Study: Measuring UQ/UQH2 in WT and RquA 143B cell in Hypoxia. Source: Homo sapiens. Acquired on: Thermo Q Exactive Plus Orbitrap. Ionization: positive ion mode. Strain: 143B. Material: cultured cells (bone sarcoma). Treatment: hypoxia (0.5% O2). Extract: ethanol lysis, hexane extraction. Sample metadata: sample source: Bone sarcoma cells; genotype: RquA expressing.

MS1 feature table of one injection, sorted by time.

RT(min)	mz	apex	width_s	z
3.49	885.558	3.4e4	1	-
3.49	691.551	6.6e4	3	-
3.49	843.712	4.4e4	1	-
3.49	805.568	4.9e4	2	-
3.50	789.505	4.5e4	4	-
3.51	647.457	1.0e5	1	-
3.51	601.519	6.0e4	7	-
3.51	664.452	9.8e4	2	-
3.51	760.470	1.5e5	1	-
3.51	841.725	7.4e4	3	-
3.51	819.611	4.2e4	1	-
3.51	882.600	3.7e4	2	-
3.51	732.827	4.6e4	2	-
3.51	664.459	4.4e4	1	-
3.52	858.600	5.2e4	2	-
3.52	860.517	3.5e4	2	-
3.52	846.639	4.5e4	2	-
3.52	884.609	3.8e4	4	-
3.52	633.639	8.8e4	0	-
3.53	630.629	8.5e4	3	-
3.54	897.714	3.4e4	2	-
3.54	761.479	6.4e4	9	-
3.54	765.614	6.1e4	2	-
3.54	724.529	5.1e4	2	-
3.54	920.711	4.5e4	14	-
3.54	751.551	4.3e4	2	-
3.54	863.648	1.0e5	11	-
3.54	849.657	6.5e4	2	-
3.54	882.603	4.3e4	3	-
3.54	841.724	8.5e4	4	-
3.55	888.556	6.7e4	2	-
3.55	604.531	5.9e4	1	-
3.55	890.667	4.2e4	11	-
3.55	831.569	4.8e4	10	-
3.55	889.560	4.1e4	2	-
3.55	765.063	3.9e4	3	-
3.55	793.075	3.4e4	2	-
3.56	777.562	9.4e4	6	-
3.56	761.039	3.5e4	3	-
3.56	842.691	9.0e4	4	-
3.56	732.340	5.6e4	3	-
3.56	765.598	5.1e4	2	-
3.56	650.475	4.4e4	11	-
3.56	887.563	9.1e4	23	-
3.56	829.687	7.6e4	7	-
3.56	789.506	6.4e4	2	-
3.56	738.528	3.9e4	3	-
3.56	773.062	3.7e4	3	-
3.56	847.646	3.4e4	4	-
3.56	826.678	1.3e5	35	-
3.56	860.519	4.3e4	3	-
3.56	906.597	3.9e4	7	-
3.56	679.544	3.5e4	6	-
3.56	760.469	1.5e5	2	-
3.56	706.439	8.7e4	1	-
3.56	604.539	4.8e4	7	-
3.57	703.482	1.3e5	2	-
3.57	626.522	3.5e4	3	-
3.57	722.598	1.4e5	9	-
3.57	819.604	6.8e4	5	-
3.57	858.602	5.6e4	2	-
3.57	805.573	5.1e4	2	-
3.57	858.614	5.8e4	2	-
3.57	804.548	8.1e4	3	-
3.57	905.593	4.7e4	12	-
3.57	760.221	4.4e4	37	-
3.57	613.618	1.2e5	4	-
3.57	902.567	4.4e4	8	-
3.57	767.053	3.6e4	7	-
3.58	817.695	1.7e5	1	-
3.58	888.555	4.6e4	5	-
3.58	751.049	4.3e4	2	-
3.58	613.523	8.4e4	8	1
3.58	842.682	8.5e4	2	-
3.58	727.559	6.2e4	7	-
3.58	846.651	5.5e4	3	-
3.58	801.674	1.4e5	7	-
3.58	840.671	9.1e4	6	-
3.58	805.552	4.9e4	1	-
3.58	844.536	3.9e4	7	-
3.59	843.738	6.7e4	9	-
3.59	610.591	6.4e4	6	-
3.59	616.637	6.0e4	3	-
3.59	662.475	6.0e4	11	-
3.59	765.597	4.8e4	2	-
3.59	736.474	4.3e4	4	-
3.59	890.665	5.1e4	10	-
3.59	631.628	7.4e4	1	-
3.59	876.555	3.8e4	12	-
3.60	805.571	4.1e4	3	-
3.60	710.553	3.6e4	4	-
3.60	751.548	3.7e4	3	-
3.61	647.457	8.5e4	2	1
3.61	680.484	4.2e4	2	-
3.62	849.659	6.2e4	8	-
3.62	805.557	4.3e4	1	-
3.62	732.456	7.7e4	1	-
3.62	846.655	4.2e4	1	-
3.62	706.431	6.6e4	19	-
3.62	765.598	4.0e4	3	-
3.62	772.071	3.9e4	6	-
3.63	835.636	6.5e4	1	-
3.63	843.720	4.7e4	1	-
3.64	842.686	7.8e4	1	-
3.64	789.505	5.2e4	4	-
3.64	633.640	3.9e4	2	-
3.64	882.604	3.7e4	6	-
3.64	905.599	3.5e4	1	1
3.65	887.564	7.6e4	15	-
3.65	732.447	7.4e4	1	-
3.65	843.738	6.6e4	1	-
3.65	846.644	5.2e4	2	-
3.65	664.459	3.8e4	2	-
3.66	732.341	5.3e4	3	-
3.66	818.723	4.6e4	2	-
3.66	843.714	4.7e4	2	-
3.66	842.695	6.4e4	2	-
3.66	804.557	6.1e4	1	-
3.67	727.558	4.9e4	3	-
3.67	722.588	1.3e5	2	-
3.67	801.670	1.2e5	9	-
3.67	604.538	6.4e4	2	-
3.67	751.545	4.7e4	3	-
3.67	761.302	4.0e4	1	-
3.68	773.063	3.7e4	8	-
3.68	678.533	4.6e4	1	-
3.68	888.558	4.3e4	2	-
3.68	704.329	3.6e4	2	-
3.69	842.682	8.0e4	1	-
3.69	846.646	5.4e4	5	-
3.69	727.563	5.0e4	1	-
3.70	731.578	7.0e4	8	-
3.70	765.606	5.1e4	7	-
3.70	625.518	6.5e4	23	-
3.70	634.479	4.5e4	13	-
3.71	817.717	1.6e5	3	-
3.71	841.724	7.0e4	5	-
3.71	645.547	4.2e4	12	-
3.71	765.062	3.7e4	8	-
3.71	872.707	4.0e4	2	-
3.71	842.694	8.8e4	3	-
3.71	818.722	3.7e4	1	-
3.72	613.614	9.5e4	2	-
3.72	604.523	6.0e4	1	-
3.72	804.551	6.2e4	3	-
3.72	805.569	4.1e4	1	-
3.73	888.555	4.0e4	3	-
3.73	723.550	6.1e4	3	-
3.73	751.556	4.2e4	1	-
3.73	905.596	4.0e4	9	-
3.74	613.621	7.3e4	4	-
3.74	872.701	3.9e4	1	-
3.75	723.555	8.8e4	3	-
3.75	703.831	7.6e4	29	-
3.75	842.700	6.0e4	1	-
3.75	843.738	5.1e4	1	-
3.75	604.618	4.1e4	3	-
3.76	804.542	6.7e4	1	-
3.76	858.601	6.3e4	11	-
3.76	805.563	5.0e4	2	-
3.77	804.555	5.8e4	2	-
3.77	890.667	5.5e4	1	-
3.77	724.539	5.9e4	10	-
3.77	727.559	6.3e4	12	-
3.78	890.680	5.8e4	3	-
3.78	616.637	4.1e4	1	-
3.78	704.328	3.4e4	2	-
3.78	819.595	5.8e4	1	-
3.79	738.531	3.5e4	8	-
3.79	804.545	8.0e4	3	-
3.79	737.586	4.8e4	3	-
3.79	712.493	1.5e5	11	-
3.79	737.575	3.5e4	1	-
3.79	831.569	5.4e4	8	-
3.80	722.580	1.7e5	1	-
3.80	732.446	7.3e4	1	-
3.80	723.571	4.3e4	1	-
3.80	740.554	8.2e4	20	-
3.80	842.691	7.9e4	3	-
3.80	608.468	6.7e4	13	-
3.80	890.665	5.8e4	1	-
3.80	713.500	6.8e4	9	-
3.80	902.564	3.6e4	2	-
3.80	664.536	3.5e4	3	-
3.81	843.741	6.1e4	3	-
3.81	628.537	5.8e4	8	-
3.81	615.627	1.4e5	1	1
3.81	818.588	1.2e5	13	-
3.81	678.532	5.9e4	1	-
3.81	604.538	5.5e4	10	-
3.81	741.549	6.3e4	16	-
3.81	600.609	5.3e4	2	1
3.81	751.549	4.2e4	3	-
3.82	827.692	7.1e4	5	-
3.82	781.567	1.5e5	22	-
3.82	777.670	7.9e4	3	-
3.82	604.612	4.9e4	7	-
3.82	858.602	6.3e4	9	-
3.83	616.638	8.2e4	0	-
3.83	842.683	8.4e4	1	-
3.83	843.718	4.9e4	2	-
3.83	830.554	9.1e4	36	-
3.83	854.707	6.0e4	2	-
3.84	842.698	8.7e4	1	-
3.84	678.538	7.0e4	6	-
3.84	765.606	6.4e4	3	-
3.84	732.450	8.2e4	3	-
3.84	805.574	4.6e4	1	-
3.84	918.697	3.4e4	5	-
3.85	663.451	1.3e5	1	-
3.85	891.677	3.7e4	5	-
3.85	819.598	6.7e4	5	-
3.85	777.647	8.7e4	1	-
3.85	891.687	4.6e4	2	-
3.86	866.675	1.3e5	11	-
3.86	761.476	6.2e4	6	-
3.86	777.556	5.1e4	5	-
3.86	751.560	3.9e4	2	-
3.87	634.478	5.7e4	11	-
3.87	843.739	7.9e4	2	-
3.87	689.560	4.4e4	4	-
3.87	805.591	4.0e4	1	-
3.88	777.670	9.9e4	2	-
3.88	804.570	5.8e4	1	-
3.88	732.339	5.0e4	2	-
3.88	723.600	4.0e4	7	-
3.88	846.638	7.8e4	4	1
3.88	703.480	1.7e5	19	-
3.89	777.554	4.7e4	2	-
3.89	805.578	5.0e4	1	-
3.89	944.713	3.6e4	1	-
3.90	842.682	1.1e5	1	-
3.90	751.561	5.3e4	1	-
3.90	761.301	5.0e4	1	-
3.90	703.322	7.9e4	27	-
3.91	703.481	1.6e5	1	-
3.91	604.617	5.5e4	3	-
3.91	683.573	3.8e4	4	-
3.91	804.560	8.2e4	2	-
3.91	761.483	6.9e4	4	-
3.91	740.541	6.3e4	2	-
3.92	846.646	9.3e4	2	-
3.92	869.687	4.5e4	6	-
3.92	732.449	7.9e4	1	-
3.92	761.302	5.4e4	1	-
3.92	676.495	3.7e4	2	-
3.92	688.495	9.1e4	13	-
3.92	884.610	5.0e4	6	-
3.92	604.528	5.2e4	3	-
3.92	689.566	3.9e4	3	-
3.93	751.560	5.5e4	2	-
3.93	788.313	9.1e4	37	-
3.93	804.567	7.7e4	1	-
3.93	606.553	6.4e4	7	-
3.93	847.644	5.8e4	4	-
3.93	679.542	3.8e4	1	-
3.93	741.549	3.5e4	2	-
3.94	819.597	8.3e4	4	-
3.94	740.528	6.3e4	1	1
3.94	804.681	5.9e4	4	-
3.94	757.571	6.9e4	11	-
3.94	819.613	5.7e4	2	-
3.94	727.560	4.2e4	7	-
3.94	733.454	3.5e4	4	-
3.95	786.368	9.1e4	1	-
3.95	858.602	5.2e4	4	-
3.95	921.717	4.1e4	5	-
3.95	676.493	4.0e4	2	-
3.95	777.666	1.4e5	6	-
3.95	758.283	4.8e4	3	-
3.95	731.581	9.9e4	16	-
3.95	765.609	7.3e4	10	-
3.95	944.712	4.1e4	2	-
3.95	694.569	3.7e4	1	-
3.96	760.469	1.5e5	23	-
3.96	756.575	1.5e5	3	-
3.96	841.718	1.4e5	12	-
3.96	891.686	6.8e4	3	-
3.96	804.590	1.3e5	2	-
3.96	843.729	1.2e5	10	-
3.96	830.682	6.6e4	4	-
3.96	664.533	4.8e4	5	-
3.96	889.687	5.3e4	2	-
3.96	869.684	6.5e4	11	-
3.97	819.610	6.0e4	1	-
3.97	788.497	1.1e5	12	1
3.97	751.553	3.9e4	1	-
3.97	737.584	5.9e4	8	-
3.97	847.644	6.8e4	3	-
3.98	604.606	8.2e4	9	-
3.98	626.623	9.6e4	2	-
3.99	786.300	7.3e4	38	-
3.99	729.572	1.7e5	10	-
3.99	756.582	1.4e5	2	-
3.99	846.622	1.3e5	2	-
3.99	818.611	1.5e5	5	-
3.99	786.483	1.1e5	9	-
3.99	743.577	8.0e4	25	-
3.99	606.544	7.6e4	1	-
3.99	892.686	1.1e5	15	1
3.99	830.677	7.1e4	6	-
3.99	877.698	5.3e4	9	-
3.99	865.651	1.5e5	19	-
3.99	611.606	8.3e4	1	-
3.99	889.696	7.9e4	2	-
3.99	601.609	7.3e4	3	-
3.99	884.612	6.7e4	7	-
3.99	602.611	5.6e4	4	-
3.99	888.649	5.6e4	5	-
3.99	751.562	4.3e4	1	-
4.00	693.558	1.4e5	18	-
4.00	855.695	5.7e4	9	1
4.00	626.617	5.7e4	1	-
4.00	678.522	5.4e4	5	-
4.00	827.682	1.2e5	14	-
4.00	831.683	5.0e4	11	-
4.00	829.680	1.3e5	17	-
4.00	878.702	8.2e4	12	1
4.00	715.512	5.6e4	6	-
4.00	854.700	1.1e5	14	-
4.00	819.594	9.8e4	11	-
4.00	944.710	4.9e4	7	-
4.01	723.598	4.7e4	7	-
4.01	916.686	4.4e4	3	-
4.01	894.688	9.6e4	16	-
4.01	726.553	4.9e4	4	-
4.01	922.722	3.9e4	1	-
4.01	896.705	1.5e5	13	1
4.01	890.674	1.3e5	15	-
4.01	714.506	1.2e5	7	-
4.01	741.535	3.5e4	1	-
4.01	600.609	1.3e5	28	-
4.01	628.623	1.2e5	3	-
4.01	611.598	1.1e5	3	-
4.01	891.700	9.5e4	7	-
4.01	876.677	6.7e4	14	-
4.01	858.598	4.1e4	1	-
4.01	664.534	3.6e4	1	-
4.01	889.683	8.0e4	2	-
4.01	629.537	3.8e4	1	-
4.02	851.672	1.7e5	17	-
4.02	756.578	1.4e5	7	-
4.02	868.677	1.1e5	16	-
4.02	920.708	9.4e4	13	-
4.02	946.721	5.9e4	14	-
4.02	898.719	3.4e4	5	-
4.02	889.698	6.7e4	2	-
4.02	604.618	6.2e4	1	-
4.02	676.496	5.1e4	7	-
4.02	873.704	5.2e4	5	-
4.02	609.578	3.5e4	4	-
4.02	628.626	9.1e4	2	-
4.02	947.725	3.6e4	7	-
4.03	777.666	1.3e5	5	-
4.03	918.696	6.7e4	15	-
4.03	765.621	5.6e4	2	-
4.03	921.713	4.9e4	10	-
4.03	880.702	4.2e4	6	-
4.03	846.619	1.1e5	3	-
4.03	696.494	1.0e5	5	-
4.03	867.665	9.7e4	14	-
4.03	818.589	1.7e5	9	-
4.03	919.703	3.9e4	6	-
4.03	916.688	3.4e4	1	-
4.03	888.658	7.4e4	6	-
4.03	895.693	5.7e4	15	-
4.03	751.639	3.8e4	2	-
4.04	655.566	7.2e4	10	-
4.04	697.501	5.4e4	4	-
4.04	872.709	8.3e4	16	-
4.04	805.589	1.6e5	10	-
4.05	611.598	6.8e4	1	-
4.05	847.628	6.4e4	2	-
4.05	656.560	3.6e4	5	-
4.05	726.540	3.4e4	1	-
4.06	879.698	3.8e4	1	-
4.06	676.490	3.6e4	2	-
4.06	740.515	1.0e5	10	-
4.06	605.550	6.9e4	5	-
4.07	908.630	6.9e4	2	-
4.07	909.646	3.7e4	2	-
4.07	629.634	6.1e4	7	-
4.07	830.677	5.8e4	4	-
4.07	678.505	4.2e4	3	-
4.07	624.603	3.9e4	4	-
4.07	877.687	3.6e4	1	-
4.07	861.668	3.8e4	7	-
4.08	641.644	5.0e4	13	-
4.08	874.683	3.6e4	4	-
4.09	891.709	9.7e4	7	-
4.09	608.576	7.7e4	8	-
4.09	642.654	1.0e5	17	-
4.09	637.307	3.8e4	1	1
4.09	725.537	3.4e4	4	-
4.10	777.534	3.7e4	4	-
4.11	631.365	5.0e4	1	1
4.11	849.673	7.6e4	4	-
4.11	843.715	5.4e4	2	-
4.11	641.648	3.6e4	2	-
4.11	765.516	1.3e5	8	-
